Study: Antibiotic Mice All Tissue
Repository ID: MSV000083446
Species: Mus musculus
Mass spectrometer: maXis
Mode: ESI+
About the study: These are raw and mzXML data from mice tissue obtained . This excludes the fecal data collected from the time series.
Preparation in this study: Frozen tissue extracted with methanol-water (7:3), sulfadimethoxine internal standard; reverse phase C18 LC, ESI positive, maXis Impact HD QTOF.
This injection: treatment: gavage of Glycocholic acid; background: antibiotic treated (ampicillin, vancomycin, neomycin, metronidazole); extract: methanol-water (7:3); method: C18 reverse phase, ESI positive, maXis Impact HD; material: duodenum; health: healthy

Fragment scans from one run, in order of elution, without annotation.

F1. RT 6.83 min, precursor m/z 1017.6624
1017.665 27
599.420 5
544.312 4
523.338 27
522.340 100
498.340 5
497.325 21
496.326 92
184.068 14
104.105 14

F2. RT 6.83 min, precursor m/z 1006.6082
524.344 7
523.345 29
522.342 100
184.068 13
104.104 7

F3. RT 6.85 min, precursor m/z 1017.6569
1017.661 32
625.446 5
524.342 6
523.345 27
522.341 100
497.331 18
496.324 89
478.319 6
184.068 24
104.105 22

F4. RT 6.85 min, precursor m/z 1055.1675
1044.687 30
1043.681 36
546.329 6
545.323 10
544.327 37
524.363 5
523.344 31
522.341 100
522.239 4
104.104 7

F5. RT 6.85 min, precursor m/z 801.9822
801.989 8
545.319 18
544.321 86
544.265 6
541.841 6
523.342 11
522.333 28
485.257 13
184.063 6
104.105 100

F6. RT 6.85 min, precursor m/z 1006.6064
544.324 4
524.344 8
523.344 38
522.339 100
504.329 4
482.345 6
184.067 13
104.104 7

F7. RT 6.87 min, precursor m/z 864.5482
546.330 5
545.327 21
544.323 100
518.309 5
487.270 3
486.260 8
485.252 30
105.106 5
104.105 35

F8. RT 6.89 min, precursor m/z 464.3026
311.317 9
310.289 13
293.298 18
292.293 100
289.174 7
144.101 7
142.019 7
136.115 10
107.082 8
95.087 12

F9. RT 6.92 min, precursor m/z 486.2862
443.237 11
314.272 38
313.270 100
275.255 6
176.992 14
173.018 12
155.007 21
109.099 7
104.104 8
98.983 32

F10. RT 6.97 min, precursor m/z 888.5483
546.335 6
545.325 30
545.273 4
544.324 100
544.246 7
542.336 6
542.300 12
486.250 5
485.251 16
104.105 11

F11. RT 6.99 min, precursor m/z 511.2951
339.278 25
185.072 10
184.071 100
173.023 4
155.008 9
124.996 19
123.117 5
121.099 5
104.105 19
95.083 4

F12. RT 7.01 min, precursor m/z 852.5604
533.334 28
532.332 100
531.355 5
530.350 14
474.252 8
473.256 25
471.270 3
136.079 5
105.108 3
104.105 19
